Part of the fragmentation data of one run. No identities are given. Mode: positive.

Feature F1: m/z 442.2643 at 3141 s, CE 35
data <- data.frame(mz_array = c(425.1754, 399.2272, 296.0425, 293.8710, 294.9701, 426.0328, 292.8154, 262.7861, 311.2194, 368.7072),
  intensity_array = c(100, 61, 58, 57, 53, 41, 37, 32, 28, 28))

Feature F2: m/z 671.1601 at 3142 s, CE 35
data <- data.frame(mz_array = c(303.1338, 369.1183, 345.0500, 207.1108, 653.1940, 465.0771, 627.4100, 411.0908, 652.4223, 634.6914),
  intensity_array = c(100, 79, 56, 52, 41, 31, 26, 20, 16, 10))

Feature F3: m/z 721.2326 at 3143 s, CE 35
data <- data.frame(mz_array = c(271.0611, 433.0337, 559.1583, 443.3815, 313.1354, 541.1909, 272.1575),
  intensity_array = c(100, 44, 9, 1, 1, 1, 1))

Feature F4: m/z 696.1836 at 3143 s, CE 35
data <- data.frame(mz_array = c(315.1681, 563.1294, 316.1115, 564.1262, 609.0046, 299.0858, 610.1068, 477.0906, 519.0938, 271.0803),
  intensity_array = c(100, 38, 35, 21, 8, 7, 5, 4, 4, 3))

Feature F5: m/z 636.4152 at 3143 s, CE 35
data <- data.frame(mz_array = c(424.9977, 385.2192, 380.9365, 341.1904, 618.2674, 323.0585, 366.7404, 279.0483, 469.0855, 265.0869),
  intensity_array = c(100, 79, 63, 59, 37, 34, 28, 24, 16, 16))

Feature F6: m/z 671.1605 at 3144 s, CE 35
data <- data.frame(mz_array = c(369.1704, 207.1020, 303.1708, 345.1707, 653.2410, 652.5775, 627.4008, 465.3115, 447.2206, 411.2486),
  intensity_array = c(100, 97, 92, 25, 15, 13, 12, 11, 10, 9))

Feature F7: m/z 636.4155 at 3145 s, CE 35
data <- data.frame(mz_array = c(424.9495, 381.0118, 341.1578, 385.2513, 278.9675, 322.8925, 618.2900, 367.0388, 234.9406, 297.2761),
  intensity_array = c(100, 92, 76, 57, 42, 35, 35, 27, 25, 14))

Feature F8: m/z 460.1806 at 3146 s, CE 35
data <- data.frame(mz_array = c(195.1099, 442.2765, 303.0500, 260.9241, 406.6786, 163.1083, 443.2856, 229.8726, 424.9445, 441.2118),
  intensity_array = c(100, 23, 16, 10, 7, 6, 5, 5, 5, 3))

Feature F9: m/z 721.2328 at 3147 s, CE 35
data <- data.frame(mz_array = c(271.0818, 433.0450, 272.0588, 434.0280, 559.1783, 560.2621, 703.2128, 313.0728, 704.2365, 443.3368),
  intensity_array = c(100, 46, 23, 16, 12, 7, 2, 2, 1, 1))

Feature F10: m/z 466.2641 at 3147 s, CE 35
data <- data.frame(mz_array = c(295.0217, 422.2715, 448.5281, 287.2927, 258.9221, 449.3707, 317.0005, 173.1253, 271.9872, 233.2244),
  intensity_array = c(100, 80, 75, 50, 34, 22, 21, 19, 13, 10))

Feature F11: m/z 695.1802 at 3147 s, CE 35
data <- data.frame(mz_array = c(315.1360, 316.1852, 317.1313, 565.1354, 564.1976, 563.1766, 611.1700, 299.0435, 300.1416, 479.0573),
  intensity_array = c(100, 83, 68, 61, 25, 13, 10, 8, 7, 6))

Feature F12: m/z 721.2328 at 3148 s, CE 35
data <- data.frame(mz_array = c(271.0869, 272.0829, 273.0738, 435.1950, 434.0650, 433.0828, 561.2886, 301.1253, 549.1730, 560.2410),
  intensity_array = c(100, 74, 50, 41, 31, 21, 13, 9, 9, 5))

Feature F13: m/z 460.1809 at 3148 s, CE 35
data <- data.frame(mz_array = c(195.0796, 441.7562, 303.1768, 442.4624, 389.0901, 443.3210, 406.8325, 266.0209, 163.0612, 249.1313),
  intensity_array = c(100, 22, 17, 15, 10, 10, 7, 6, 5, 5))

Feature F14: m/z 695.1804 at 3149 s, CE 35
data <- data.frame(mz_array = c(315.1044, 316.1179, 317.1613, 565.2525, 564.1974, 611.2679, 563.1073, 299.0705, 610.6158, 300.1910),
  intensity_array = c(100, 81, 72, 70, 23, 11, 10, 8, 7, 7))

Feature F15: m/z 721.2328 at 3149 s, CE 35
data <- data.frame(mz_array = c(271.0848, 272.1391, 435.0659, 273.1647, 434.0518, 301.0888, 433.0712, 560.5847, 561.3356, 705.2167),
  intensity_array = c(100, 73, 37, 35, 29, 20, 20, 14, 13, 6))

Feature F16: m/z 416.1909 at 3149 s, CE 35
data <- data.frame(mz_array = c(400.9749, 397.6537, 399.3119, 358.3445, 308.3411, 398.3163, 334.8169, 195.2418, 239.7896, 188.0970),
  intensity_array = c(100, 92, 68, 57, 52, 49, 42, 41, 38, 37))

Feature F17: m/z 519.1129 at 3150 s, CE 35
data <- data.frame(mz_array = c(271.0677, 433.0988, 187.1686, 475.0936, 501.1212, 170.0836),
  intensity_array = c(100, 21, 4, 4, 2, 1))

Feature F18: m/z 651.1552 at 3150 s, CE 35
data <- data.frame(mz_array = c(521.0923, 271.0890, 272.0963, 273.1969, 520.1675, 519.1775, 567.0828, 435.2651, 609.1640, 434.4291),
  intensity_array = c(100, 90, 73, 57, 27, 22, 13, 8, 6, 6))

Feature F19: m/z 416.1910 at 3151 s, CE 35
data <- data.frame(mz_array = c(398.4072, 374.2898, 397.4394, 334.2511, 380.2703, 291.0215, 272.2878, 406.7169, 133.1529, 344.2323),
  intensity_array = c(100, 48, 44, 29, 21, 20, 17, 16, 15, 13))

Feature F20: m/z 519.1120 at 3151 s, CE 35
data <- data.frame(mz_array = c(271.0593, 433.1310, 187.0838, 501.1618, 475.1099),
  intensity_array = c(100, 18, 4, 4, 3))

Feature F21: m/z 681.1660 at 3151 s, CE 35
data <- data.frame(mz_array = c(301.0577, 302.0970, 549.0665, 550.0654, 286.0242, 595.0527, 463.1529, 596.2186, 287.1040, 664.2465),
  intensity_array = c(100, 39, 38, 30, 7, 5, 4, 4, 3, 3))

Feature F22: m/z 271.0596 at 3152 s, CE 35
data <- data.frame(mz_array = c(153.0216, 229.1490, 243.1099, 203.0511, 225.0975, 253.0965, 144.9838, 252.1277, 120.9418, 230.1026),
  intensity_array = c(100, 30, 19, 18, 16, 15, 14, 14, 9, 7))

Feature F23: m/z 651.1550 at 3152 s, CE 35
data <- data.frame(mz_array = c(271.0895, 521.1686, 272.0962, 273.0340, 520.1785, 518.9886, 435.1895, 566.3667, 434.0772, 567.2435),
  intensity_array = c(100, 93, 79, 56, 40, 15, 9, 6, 6, 6))

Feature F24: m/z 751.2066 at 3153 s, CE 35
data <- data.frame(mz_array = c(519.0200, 271.0318, 503.1685, 433.1253, 313.1497, 665.0444, 475.2075, 367.1354, 501.0878, 733.2666),
  intensity_array = c(100, 87, 9, 4, 2, 2, 2, 1, 1, 1))

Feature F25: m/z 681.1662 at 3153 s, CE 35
data <- data.frame(mz_array = c(301.0671, 549.0313, 286.1091, 595.0428, 463.0643, 505.1984, 258.0054, 663.2266, 433.1868, 512.9529),
  intensity_array = c(100, 56, 10, 6, 5, 4, 3, 3, 3, 2))

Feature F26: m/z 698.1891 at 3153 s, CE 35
data <- data.frame(mz_array = c(316.1515, 315.0690, 317.1426, 566.2087, 318.1508, 565.0776, 564.1147, 612.1458, 300.0380, 522.1773),
  intensity_array = c(100, 70, 61, 52, 32, 31, 21, 12, 6, 6))

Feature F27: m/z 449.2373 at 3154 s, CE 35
data <- data.frame(mz_array = c(287.1365, 431.2038, 440.3519, 413.2231, 417.0843, 431.9885, 393.2748, 375.8312, 281.3387, 315.2083),
  intensity_array = c(100, 71, 15, 14, 10, 10, 8, 7, 7, 6))

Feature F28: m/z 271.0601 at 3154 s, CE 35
data <- data.frame(mz_array = c(152.9866, 225.0540, 253.1957, 228.9416, 144.9395, 119.0506, 203.0676, 252.2527, 243.1894, 120.9483),
  intensity_array = c(100, 27, 21, 20, 14, 10, 10, 9, 8, 7))

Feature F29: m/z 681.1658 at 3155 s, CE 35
data <- data.frame(mz_array = c(301.1118, 549.1379, 286.1062, 595.0018, 505.1845, 463.1978, 258.1306, 663.1921, 513.1414, 433.2379),
  intensity_array = c(100, 50, 9, 6, 4, 4, 3, 2, 2, 2))

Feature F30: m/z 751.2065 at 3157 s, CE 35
data <- data.frame(mz_array = c(520.1016, 271.0532, 272.1223, 519.0331, 504.2327, 503.5162, 434.1918, 433.1436, 665.6652, 734.3141),
  intensity_array = c(100, 57, 43, 38, 11, 5, 3, 3, 2, 2))

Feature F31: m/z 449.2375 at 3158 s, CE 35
data <- data.frame(mz_array = c(431.1377, 287.1293, 255.1140, 432.2533, 213.1789, 419.0671, 250.2486, 405.4037, 393.1199, 377.2577),
  intensity_array = c(100, 76, 21, 18, 9, 8, 8, 7, 7, 7))

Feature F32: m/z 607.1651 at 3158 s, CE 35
data <- data.frame(mz_array = c(271.0247, 475.0603, 403.2158, 589.2912, 457.0188, 588.1854),
  intensity_array = c(100, 66, 3, 3, 2, 1))

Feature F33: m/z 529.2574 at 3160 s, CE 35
data <- data.frame(mz_array = c(511.2827, 471.2447, 261.2754, 382.3285, 485.2637, 493.4567, 455.3121, 251.0639, 249.0797, 483.1224),
  intensity_array = c(100, 85, 19, 9, 8, 8, 5, 4, 4, 3))

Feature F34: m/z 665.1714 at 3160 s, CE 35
data <- data.frame(mz_array = c(271.0834, 533.1684, 515.1597, 433.1486, 565.0688, 633.0589, 647.2573, 313.1796, 417.1257, 403.1476),
  intensity_array = c(100, 64, 2, 2, 2, 2, 2, 2, 2, 1))

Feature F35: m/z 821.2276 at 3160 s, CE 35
data <- data.frame(mz_array = c(287.1196, 517.0029, 355.1578, 802.6755, 535.0476, 337.0794, 373.0721, 803.4261, 325.0435, 659.2011),
  intensity_array = c(100, 65, 59, 45, 44, 30, 24, 23, 17, 16))

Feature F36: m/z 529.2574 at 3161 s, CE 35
data <- data.frame(mz_array = c(511.3061, 471.2643, 261.1953, 485.1996, 510.5928, 400.2944, 251.0466, 249.2079, 466.2654, 397.0235),
  intensity_array = c(100, 69, 19, 7, 6, 5, 5, 5, 4, 3))

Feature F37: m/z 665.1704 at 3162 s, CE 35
data <- data.frame(mz_array = c(271.0490, 272.0604, 533.1072, 534.1762, 532.5035, 433.1528, 313.1089, 516.2291, 566.1518, 633.4616),
  intensity_array = c(100, 48, 46, 46, 2, 2, 2, 2, 2, 2))

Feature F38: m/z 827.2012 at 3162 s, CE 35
data <- data.frame(mz_array = c(519.1342, 271.0736, 579.1048, 433.1325, 291.1497, 651.2134, 703.0926, 557.1864, 561.2148, 809.2174),
  intensity_array = c(100, 63, 7, 7, 5, 5, 2, 2, 2, 2))

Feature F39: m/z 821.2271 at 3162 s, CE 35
data <- data.frame(mz_array = c(517.0712, 287.1821, 802.7077, 355.0577, 535.2214, 337.1455, 373.1177, 789.3071, 499.1423, 777.1845),
  intensity_array = c(100, 93, 81, 80, 47, 27, 26, 22, 18, 16))

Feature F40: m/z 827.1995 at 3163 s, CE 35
data <- data.frame(mz_array = c(519.0538, 271.0133, 433.1362, 579.1911, 291.1059, 651.2565, 475.1646, 741.0670, 561.0841, 809.0428),
  intensity_array = c(100, 57, 7, 6, 5, 4, 3, 2, 2, 2))

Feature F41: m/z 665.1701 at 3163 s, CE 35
data <- data.frame(mz_array = c(271.0632, 533.1471, 534.1616, 272.1389, 313.0975, 433.0483, 515.2003, 564.9626, 632.9838, 434.1913),
  intensity_array = c(100, 52, 35, 34, 2, 2, 2, 2, 2, 1))

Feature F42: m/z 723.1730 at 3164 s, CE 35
data <- data.frame(mz_array = c(301.0910, 271.0537, 272.0669, 549.0779, 637.1750, 434.1053, 286.0020, 433.0665, 560.1785, 257.9524),
  intensity_array = c(100, 25, 18, 17, 13, 13, 12, 7, 5, 5))

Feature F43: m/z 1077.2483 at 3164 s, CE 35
data <- data.frame(mz_array = c(1048.2891, 1058.3402, 915.0135, 928.7740, 942.4349, 929.6995, 746.4153, 878.9568, 1044.5748, 784.2736),
  intensity_array = c(100, 55, 50, 34, 31, 30, 29, 21, 20, 15))

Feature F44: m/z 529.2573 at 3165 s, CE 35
data <- data.frame(mz_array = c(512.1817, 472.3038, 383.1121, 513.0940, 262.0441, 471.1700, 261.1504, 416.2475, 486.1723, 391.1862),
  intensity_array = c(100, 48, 7, 6, 5, 4, 4, 4, 4, 4))

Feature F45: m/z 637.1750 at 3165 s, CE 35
data <- data.frame(mz_array = c(301.0876, 505.1006, 286.1046, 411.0458, 367.1066, 433.1855, 258.0074, 353.2448, 487.1208, 322.9858),
  intensity_array = c(100, 52, 8, 7, 5, 3, 1, 1, 1, 1))

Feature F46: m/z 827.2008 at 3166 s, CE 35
data <- data.frame(mz_array = c(520.1497, 519.0962, 271.0454, 272.0706, 434.1509, 580.1505, 433.0652, 291.1791, 652.1259, 741.9418),
  intensity_array = c(100, 72, 62, 35, 8, 8, 6, 5, 5, 4))

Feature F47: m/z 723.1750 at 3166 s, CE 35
data <- data.frame(mz_array = c(301.0977, 549.1809, 271.0637, 272.1780, 637.1110, 286.1287, 434.1041, 433.0627, 258.1408, 679.0400),
  intensity_array = c(100, 16, 14, 13, 11, 10, 9, 6, 4, 4))

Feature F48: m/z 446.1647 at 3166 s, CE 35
data <- data.frame(mz_array = c(429.1921, 392.8411, 205.0443, 289.0046, 247.1556, 410.9289, 428.4590, 180.9885, 374.9651, 306.9230),
  intensity_array = c(100, 53, 33, 26, 23, 19, 19, 14, 10, 6))

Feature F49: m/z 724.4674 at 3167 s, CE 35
data <- data.frame(mz_array = c(301.0739, 302.1076, 550.1688, 638.0699, 706.1314, 287.0347, 707.2089, 286.0641, 548.8592, 680.0933),
  intensity_array = c(100, 93, 29, 17, 11, 11, 11, 9, 8, 6))

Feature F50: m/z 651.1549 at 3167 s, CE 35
data <- data.frame(mz_array = c(271.0497, 519.0494, 565.0504, 433.1275, 475.2019, 403.0856, 501.1724),
  intensity_array = c(100, 58, 6, 5, 3, 2, 2))

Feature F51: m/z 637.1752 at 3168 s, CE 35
data <- data.frame(mz_array = c(301.1044, 505.0812, 286.0731, 411.0323, 367.1418, 258.0652, 433.2322, 353.1998, 487.1612),
  intensity_array = c(100, 54, 8, 5, 2, 2, 2, 1, 1))

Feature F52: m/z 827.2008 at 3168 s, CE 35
data <- data.frame(mz_array = c(520.1660, 519.0720, 271.0400, 272.1383, 580.2473, 433.0767, 434.1212, 291.0618, 652.2484, 579.3849),
  intensity_array = c(100, 68, 64, 35, 7, 6, 6, 5, 4, 4))

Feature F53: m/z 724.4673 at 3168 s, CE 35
data <- data.frame(mz_array = c(301.0565, 302.1378, 550.1207, 638.2309, 707.2035, 286.1884, 706.1005, 287.1353, 476.2344, 548.8058),
  intensity_array = c(100, 95, 29, 22, 12, 11, 11, 10, 8, 7))

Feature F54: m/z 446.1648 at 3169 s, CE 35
data <- data.frame(mz_array = c(429.2585, 392.9450, 205.1206, 247.1021, 181.0307, 289.0208, 375.1438, 132.8845, 432.1057, 365.1353),
  intensity_array = c(100, 36, 26, 20, 17, 11, 6, 5, 5, 4))

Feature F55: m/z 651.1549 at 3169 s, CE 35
data <- data.frame(mz_array = c(271.0270, 519.1125, 564.9825, 433.1068, 475.1174, 403.2016, 501.2104),
  intensity_array = c(100, 56, 6, 6, 2, 2, 1))

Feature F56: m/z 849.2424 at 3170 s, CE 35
data <- data.frame(mz_array = c(519.1704, 831.0790, 271.1390, 787.1373, 565.1080, 583.1326, 813.0304, 433.1570, 547.0999, 763.2303),
  intensity_array = c(100, 54, 39, 22, 10, 8, 6, 6, 2, 2))

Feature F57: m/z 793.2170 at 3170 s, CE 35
data <- data.frame(mz_array = c(519.0799, 271.0572, 432.9810, 545.2263, 775.1997, 475.1854, 707.3088, 501.1758, 313.0998, 527.0739),
  intensity_array = c(100, 88, 9, 6, 4, 4, 2, 2, 1, 1))

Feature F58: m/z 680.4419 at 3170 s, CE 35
data <- data.frame(mz_array = c(424.9503, 385.2195, 469.0567, 429.2081, 366.9446, 322.9621, 662.3041, 410.9008, 341.2902, 278.8895),
  intensity_array = c(100, 83, 70, 52, 50, 48, 43, 33, 33, 28))

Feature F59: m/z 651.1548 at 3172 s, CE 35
data <- data.frame(mz_array = c(271.0533, 272.0689, 520.2401, 519.1808, 566.1559, 434.1586, 476.0706, 433.1418, 565.1710, 502.2457),
  intensity_array = c(100, 86, 86, 35, 8, 6, 5, 4, 3, 2))

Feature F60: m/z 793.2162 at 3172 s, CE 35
data <- data.frame(mz_array = c(519.0683, 271.0484, 433.0851, 545.1890, 475.1453, 775.3627, 501.1858, 707.0217, 774.5171, 527.2656),
  intensity_array = c(100, 90, 10, 5, 4, 3, 2, 2, 1, 1))

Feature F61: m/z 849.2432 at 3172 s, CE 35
data <- data.frame(mz_array = c(519.1404, 831.1941, 271.0923, 787.0746, 565.1525, 813.0845, 583.1775, 433.0034, 795.2368, 474.9994),
  intensity_array = c(100, 58, 38, 21, 9, 7, 7, 6, 3, 3))

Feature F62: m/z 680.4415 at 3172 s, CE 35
data <- data.frame(mz_array = c(385.2242, 425.1686, 366.9676, 322.9965, 381.0954, 341.2662, 469.0203, 429.2504, 278.8470, 662.2650),
  intensity_array = c(100, 83, 64, 58, 58, 54, 38, 37, 29, 26))

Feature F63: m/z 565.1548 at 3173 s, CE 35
data <- data.frame(mz_array = c(271.0634, 433.0828, 317.1850, 403.0779, 546.3548, 547.2736),
  intensity_array = c(100, 42, 10, 3, 1, 1))

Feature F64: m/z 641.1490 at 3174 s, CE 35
data <- data.frame(mz_array = c(303.1149, 345.1737, 339.0668, 623.2317, 411.1175, 622.2280, 302.3145, 587.0219, 597.1898, 437.3430),
  intensity_array = c(100, 72, 69, 53, 28, 18, 10, 7, 7, 6))

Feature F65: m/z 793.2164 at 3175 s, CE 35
data <- data.frame(mz_array = c(520.1368, 271.0592, 519.1068, 272.1333, 776.0037, 434.1481, 433.0347, 546.2658, 476.1766, 708.3244),
  intensity_array = c(100, 83, 61, 57, 9, 8, 6, 5, 4, 3))

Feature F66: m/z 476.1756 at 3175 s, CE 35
data <- data.frame(mz_array = c(211.0736, 458.1860, 459.1655, 441.0765, 170.0521, 319.2857, 154.9484, 328.2646, 301.1857, 412.7087),
  intensity_array = c(100, 46, 41, 31, 23, 15, 9, 5, 4, 4))

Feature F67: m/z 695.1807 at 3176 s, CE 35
data <- data.frame(mz_array = c(315.1279, 563.1312, 299.0801, 447.2492, 609.0008, 300.1097, 476.9641, 519.1588, 271.0585, 357.1171),
  intensity_array = c(100, 47, 5, 4, 3, 2, 2, 2, 2, 1))

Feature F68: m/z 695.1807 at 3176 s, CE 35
data <- data.frame(mz_array = c(315.1612, 563.1142, 316.2141, 564.0682, 299.0721, 609.0377, 447.1823, 519.0760, 477.0417, 300.1629),
  intensity_array = c(100, 46, 15, 11, 6, 4, 4, 3, 3, 2))

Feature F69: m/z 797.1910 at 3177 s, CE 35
data <- data.frame(mz_array = c(519.1087, 271.0795, 433.0561, 549.2400, 651.0922, 261.1722, 475.1373, 711.0457, 501.2575, 403.1767),
  intensity_array = c(100, 56, 6, 5, 5, 3, 3, 2, 2, 2))

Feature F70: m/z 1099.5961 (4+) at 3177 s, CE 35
data <- data.frame(mz_array = c(1132.8853, 1364.6846, 1407.3993, 1167.9834, 1326.9568, 1235.2880, 1277.7173, 1053.0776, 1185.4646, 1138.9451),
  intensity_array = c(100, 98, 95, 84, 73, 66, 63, 56, 42, 35))

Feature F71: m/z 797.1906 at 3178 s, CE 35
data <- data.frame(mz_array = c(519.1091, 271.0675, 433.1553, 651.1915, 549.1702, 261.2125, 475.0636, 711.0590, 527.0250, 501.1444),
  intensity_array = c(100, 58, 6, 5, 5, 3, 2, 2, 2, 2))

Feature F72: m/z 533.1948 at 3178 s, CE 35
data <- data.frame(mz_array = c(271.0663, 515.3312, 285.1579, 353.2578, 388.0639, 489.4769, 490.3395, 487.1387, 451.7254, 403.2153),
  intensity_array = c(100, 63, 30, 18, 18, 15, 14, 12, 11, 10))

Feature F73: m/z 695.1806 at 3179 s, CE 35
data <- data.frame(mz_array = c(315.1368, 563.0681, 316.2098, 564.0812, 299.0705, 447.1971, 609.0659, 300.2116, 477.0284, 519.1736),
  intensity_array = c(100, 48, 19, 15, 6, 5, 4, 3, 2, 2))

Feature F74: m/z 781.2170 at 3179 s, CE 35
data <- data.frame(mz_array = c(549.1194, 301.1353, 463.0424, 286.0662, 533.1694, 505.0681, 258.0956, 695.0111, 531.1287, 763.3474),
  intensity_array = c(100, 77, 8, 7, 4, 4, 4, 4, 3, 2))

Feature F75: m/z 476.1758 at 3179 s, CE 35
data <- data.frame(mz_array = c(211.0891, 459.2621, 319.0597, 440.8619, 169.9370, 178.9191, 458.3052, 422.9411, 405.0494, 271.0802),
  intensity_array = c(100, 30, 24, 21, 21, 17, 13, 11, 9, 6))

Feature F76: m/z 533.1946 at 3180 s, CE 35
data <- data.frame(mz_array = c(271.0173, 403.1242, 489.1147, 515.1054, 487.1061, 497.4267, 469.1351, 516.2715, 399.0273, 371.3867),
  intensity_array = c(100, 86, 73, 67, 32, 29, 28, 26, 23, 23))

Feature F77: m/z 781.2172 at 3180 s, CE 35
data <- data.frame(mz_array = c(549.1337, 301.0947, 463.0631, 286.0901, 533.3020, 505.1682, 258.1173, 695.0269, 763.1343, 271.1494),
  intensity_array = c(100, 81, 10, 9, 5, 5, 5, 4, 3, 2))

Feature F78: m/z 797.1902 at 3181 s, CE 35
data <- data.frame(mz_array = c(520.2029, 519.1069, 271.0815, 272.0321, 550.1046, 652.0598, 434.1380, 261.0992, 433.0329, 549.0933),
  intensity_array = c(100, 75, 55, 35, 8, 6, 6, 5, 5, 3))

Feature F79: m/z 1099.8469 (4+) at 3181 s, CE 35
data <- data.frame(mz_array = c(1364.7330, 1278.0747, 1407.5197, 1168.1356, 1235.3284, 1133.1281, 1053.4061, 1326.9037, 1185.5728, 1226.9314),
  intensity_array = c(100, 69, 66, 56, 55, 49, 39, 35, 35, 25))

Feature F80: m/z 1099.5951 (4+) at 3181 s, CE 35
data <- data.frame(mz_array = c(1364.6381, 1277.9490, 1407.4391, 1132.8531, 1167.9353, 1235.2590, 1185.4382, 1072.1682, 1053.1063, 1327.0620),
  intensity_array = c(100, 80, 80, 78, 61, 49, 48, 41, 38, 35))

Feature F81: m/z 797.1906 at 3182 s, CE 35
data <- data.frame(mz_array = c(520.0881, 519.1126, 271.0520, 272.1190, 433.1548, 550.2464, 434.1979, 652.0964, 711.9761, 261.0508),
  intensity_array = c(100, 63, 61, 35, 6, 5, 5, 4, 4, 4))

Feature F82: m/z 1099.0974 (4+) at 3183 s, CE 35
data <- data.frame(mz_array = c(1364.7441, 1133.0723, 1278.0482, 1167.9834, 1407.5201, 1235.3168, 1053.2017, 1327.2123, 1185.8799, 1138.8733),
  intensity_array = c(100, 78, 69, 69, 65, 53, 43, 41, 31, 26))

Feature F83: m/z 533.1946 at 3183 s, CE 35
data <- data.frame(mz_array = c(517.1698, 516.1711, 498.5547, 524.7609, 272.2895, 490.2916, 403.2394, 499.1673, 404.0079, 435.0648),
  intensity_array = c(100, 35, 18, 14, 12, 10, 9, 9, 8, 7))

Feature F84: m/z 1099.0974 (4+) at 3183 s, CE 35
data <- data.frame(mz_array = c(1364.4427, 1132.6594, 1277.7816, 1407.1600, 1235.0903, 1167.7041, 1326.8282, 1052.9858, 1138.6924, 980.5299),
  intensity_array = c(100, 85, 79, 67, 54, 48, 46, 42, 38, 33))

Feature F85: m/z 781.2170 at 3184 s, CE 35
data <- data.frame(mz_array = c(550.1923, 301.0438, 302.1676, 549.0784, 286.0314, 464.1318, 287.1178, 506.2118, 463.1351, 257.9316),
  intensity_array = c(100, 61, 49, 44, 9, 7, 5, 5, 4, 4))

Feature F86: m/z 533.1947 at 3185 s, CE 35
data <- data.frame(mz_array = c(517.2318, 516.2267, 524.6681, 262.2987, 271.2604, 309.1899, 474.5599, 517.8976, 267.1311, 519.1176),
  intensity_array = c(100, 21, 17, 9, 8, 7, 7, 7, 6, 6))

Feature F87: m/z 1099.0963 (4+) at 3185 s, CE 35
data <- data.frame(mz_array = c(1277.7887, 1167.7769, 1364.4241, 1326.7795, 1407.1112, 1132.7041, 1235.0461, 1185.3491, 1138.7850, 1053.0317),
  intensity_array = c(100, 73, 72, 57, 55, 53, 47, 42, 33, 33))

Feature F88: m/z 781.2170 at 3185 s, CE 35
data <- data.frame(mz_array = c(550.1205, 301.1247, 549.2249, 302.1472, 464.1541, 286.0429, 287.1083, 463.0126, 696.0738, 506.0812),
  intensity_array = c(100, 78, 66, 52, 10, 8, 8, 7, 6, 5))

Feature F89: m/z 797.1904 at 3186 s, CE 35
data <- data.frame(mz_array = c(521.1767, 520.1144, 271.0341, 519.0767, 272.0600, 273.1556, 551.1629, 653.1951, 261.1655, 434.1335),
  intensity_array = c(100, 68, 62, 40, 40, 23, 8, 7, 5, 5))

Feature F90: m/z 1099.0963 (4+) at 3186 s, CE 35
data <- data.frame(mz_array = c(1364.9183, 1278.3529, 1133.1536, 1407.7543, 1168.0869, 1235.4861, 1053.2742, 1185.7019, 1327.5614, 980.5583),
  intensity_array = c(100, 92, 83, 71, 62, 58, 53, 47, 28, 25))

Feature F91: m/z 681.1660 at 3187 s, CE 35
data <- data.frame(mz_array = c(301.1239, 549.1006, 286.0777, 595.0779, 411.0508, 463.0754, 533.3246, 367.0447, 258.0148, 505.1737),
  intensity_array = c(100, 52, 10, 7, 6, 5, 5, 4, 3, 3))

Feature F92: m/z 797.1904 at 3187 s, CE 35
data <- data.frame(mz_array = c(521.1802, 520.1862, 271.0573, 519.1299, 272.0784, 273.0865, 653.1481, 781.0737, 551.2414, 435.1733),
  intensity_array = c(100, 89, 68, 43, 40, 25, 9, 8, 7, 6))

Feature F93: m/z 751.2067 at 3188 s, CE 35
data <- data.frame(mz_array = c(519.1128, 271.1115, 301.0857, 463.0806, 503.2065, 433.2178, 733.1453, 286.1385, 233.0548, 665.0179),
  intensity_array = c(100, 82, 25, 11, 9, 6, 4, 4, 4, 2))

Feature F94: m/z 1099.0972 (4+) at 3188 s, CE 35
data <- data.frame(mz_array = c(1278.2821, 1133.0757, 1364.9813, 1407.6630, 1168.2281, 1235.4570, 1327.1469, 1185.5731, 1139.0930, 1072.2677),
  intensity_array = c(100, 94, 85, 79, 59, 50, 44, 34, 32, 32))

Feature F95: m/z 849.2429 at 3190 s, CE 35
data <- data.frame(mz_array = c(520.0966, 832.1239, 519.0566, 271.0652, 788.2573, 272.1061, 566.2393, 814.1859, 787.4639, 584.2868),
  intensity_array = c(100, 70, 53, 38, 25, 23, 11, 11, 6, 6))

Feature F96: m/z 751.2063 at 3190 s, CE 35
data <- data.frame(mz_array = c(519.0712, 271.0601, 301.1033, 463.1331, 503.0656, 433.1246, 286.0819, 589.3809, 257.9717, 732.2139),
  intensity_array = c(100, 80, 57, 25, 10, 7, 6, 6, 4, 3))

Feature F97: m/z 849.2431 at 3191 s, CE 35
data <- data.frame(mz_array = c(520.1164, 832.0654, 519.0676, 271.0952, 272.1977, 788.2516, 566.0102, 814.2341, 601.8336, 584.1324),
  intensity_array = c(100, 94, 73, 51, 26, 24, 12, 8, 7, 7))

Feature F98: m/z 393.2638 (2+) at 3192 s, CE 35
data <- data.frame(mz_array = c(384.5981, 280.5014, 534.3661, 236.5831, 258.4932, 578.3244, 146.9913, 302.4194, 666.2556, 490.2305),
  intensity_array = c(100, 60, 58, 51, 46, 44, 34, 26, 24, 23))

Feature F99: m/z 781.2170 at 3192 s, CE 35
data <- data.frame(mz_array = c(551.1851, 302.0963, 301.1416, 550.0742, 549.1091, 303.1534, 765.1276, 651.1931, 519.2065, 746.9052),
  intensity_array = c(100, 62, 62, 35, 29, 28, 24, 24, 22, 19))

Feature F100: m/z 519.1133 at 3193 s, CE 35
data <- data.frame(mz_array = c(271.0667, 433.0904, 501.1061, 475.0999),
  intensity_array = c(100, 18, 5, 3))

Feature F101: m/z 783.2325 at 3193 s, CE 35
data <- data.frame(mz_array = c(551.1274, 301.0903, 301.9992, 550.3107, 303.0451, 651.2208, 549.2999, 765.1501, 534.6806, 345.1873),
  intensity_array = c(100, 58, 43, 36, 36, 35, 34, 30, 15, 12))

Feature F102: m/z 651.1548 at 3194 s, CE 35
data <- data.frame(mz_array = c(270.9894, 521.1243, 272.0613, 273.0682, 520.1096, 519.0825, 567.1501, 435.0826, 635.3303, 566.3934),
  intensity_array = c(100, 97, 59, 56, 32, 16, 10, 6, 5, 4))

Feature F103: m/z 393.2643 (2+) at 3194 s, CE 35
data <- data.frame(mz_array = c(384.5999, 534.2855, 280.5328, 578.3106, 236.5707, 258.5649, 622.3084, 666.2960, 146.9661, 302.3480),
  intensity_array = c(100, 64, 55, 50, 43, 42, 36, 30, 27, 27))

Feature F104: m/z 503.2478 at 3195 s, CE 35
data <- data.frame(mz_array = c(485.0344, 371.0135, 493.7706, 471.3127, 287.3547, 373.0480, 474.6957, 473.1513, 351.1633, 341.2777),
  intensity_array = c(100, 36, 36, 23, 22, 19, 17, 16, 15, 15))

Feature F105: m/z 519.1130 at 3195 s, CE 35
data <- data.frame(mz_array = c(271.0952, 433.0854, 501.1609, 475.0345),
  intensity_array = c(100, 20, 8, 3))

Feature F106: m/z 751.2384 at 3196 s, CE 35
data <- data.frame(mz_array = c(301.0974, 271.0301, 519.1195, 463.0801, 286.0748, 503.2180, 589.2986, 258.1465, 733.2188, 664.9973),
  intensity_array = c(100, 74, 66, 48, 10, 8, 8, 7, 4, 4))

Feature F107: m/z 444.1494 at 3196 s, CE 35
data <- data.frame(mz_array = c(427.2662, 391.0203, 380.9452, 203.0778, 245.0291, 287.0928, 189.0217, 385.2790, 408.9287, 234.9575),
  intensity_array = c(100, 18, 14, 13, 10, 9, 8, 6, 6, 4))

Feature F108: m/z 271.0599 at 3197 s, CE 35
data <- data.frame(mz_array = c(153.0029, 253.1036, 229.0825, 203.0784, 225.1182, 252.0244, 243.0408, 145.0134, 211.1384, 118.9451),
  intensity_array = c(100, 33, 23, 19, 19, 14, 13, 13, 12, 8))

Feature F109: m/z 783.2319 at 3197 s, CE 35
data <- data.frame(mz_array = c(766.1874, 551.5375, 747.8714, 536.0526, 303.2495, 709.8046, 552.2966, 621.4158, 540.4604, 717.9789),
  intensity_array = c(100, 55, 46, 35, 30, 24, 22, 22, 20, 20))

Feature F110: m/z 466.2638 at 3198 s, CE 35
data <- data.frame(mz_array = c(448.2069, 286.9792, 294.8333, 408.4150, 155.1004, 422.0830, 269.2915, 409.4438, 449.2549, 303.2444),
  intensity_array = c(100, 40, 36, 34, 33, 32, 27, 23, 20, 18))

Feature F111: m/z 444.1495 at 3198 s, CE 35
data <- data.frame(mz_array = c(427.1318, 390.9955, 245.1125, 425.8820, 202.9483, 287.0685, 373.0150, 189.0011, 381.0704, 221.0500),
  intensity_array = c(100, 20, 14, 14, 14, 13, 9, 8, 7, 7))

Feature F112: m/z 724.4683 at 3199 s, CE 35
data <- data.frame(mz_array = c(301.0861, 302.1924, 550.1857, 385.1630, 367.0092, 425.0765, 441.1362, 429.1568, 468.9256, 381.0371),
  intensity_array = c(100, 71, 30, 29, 29, 28, 25, 20, 20, 18))

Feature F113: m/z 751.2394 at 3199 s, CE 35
data <- data.frame(mz_array = c(301.1030, 271.1400, 519.1035, 463.0254, 503.1248, 286.0675, 258.0864, 589.4166, 732.9919, 433.1383),
  intensity_array = c(100, 80, 68, 41, 10, 9, 6, 6, 6, 4))

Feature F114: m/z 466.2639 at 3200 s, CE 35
data <- data.frame(mz_array = c(294.8836, 448.3061, 287.2243, 258.8502, 269.0774, 250.9085, 233.0417, 258.1704, 449.2369, 422.1393),
  intensity_array = c(100, 72, 69, 69, 58, 53, 42, 36, 33, 24))

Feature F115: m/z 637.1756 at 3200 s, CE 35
data <- data.frame(mz_array = c(301.0888, 505.1675, 286.1627, 619.2591, 487.1826, 433.0822, 258.1247),
  intensity_array = c(100, 56, 7, 2, 2, 1, 1))

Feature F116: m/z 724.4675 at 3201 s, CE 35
data <- data.frame(mz_array = c(300.9977, 302.1068, 366.8654, 411.0173, 424.9532, 385.0847, 550.1902, 469.0172, 323.0579, 381.0529),
  intensity_array = c(100, 90, 61, 45, 34, 31, 29, 28, 25, 24))

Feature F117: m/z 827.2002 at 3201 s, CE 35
data <- data.frame(mz_array = c(519.0417, 271.1121, 549.2124, 301.1343, 579.1836, 809.1706, 313.0989, 291.2072, 286.0380, 433.1534),
  intensity_array = c(100, 96, 39, 23, 18, 8, 7, 6, 4, 4))

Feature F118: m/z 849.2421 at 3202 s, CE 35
data <- data.frame(mz_array = c(519.1847, 271.0728, 831.1315, 787.1193, 565.1574, 813.1509, 601.1663, 583.4105, 433.1575, 830.5110),
  intensity_array = c(100, 56, 35, 14, 6, 5, 4, 4, 4, 3))

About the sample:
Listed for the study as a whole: Petroselinum crispum, blank sample
Instrument: LTQ-FT (Thermo Fisher Scientific)
Sample: cultivar: Paramount; tissue: shoot; treatment: greenhouse grown; organism: Petroselinum crispum
Dataset: LC-MS analysis of parsley
Repository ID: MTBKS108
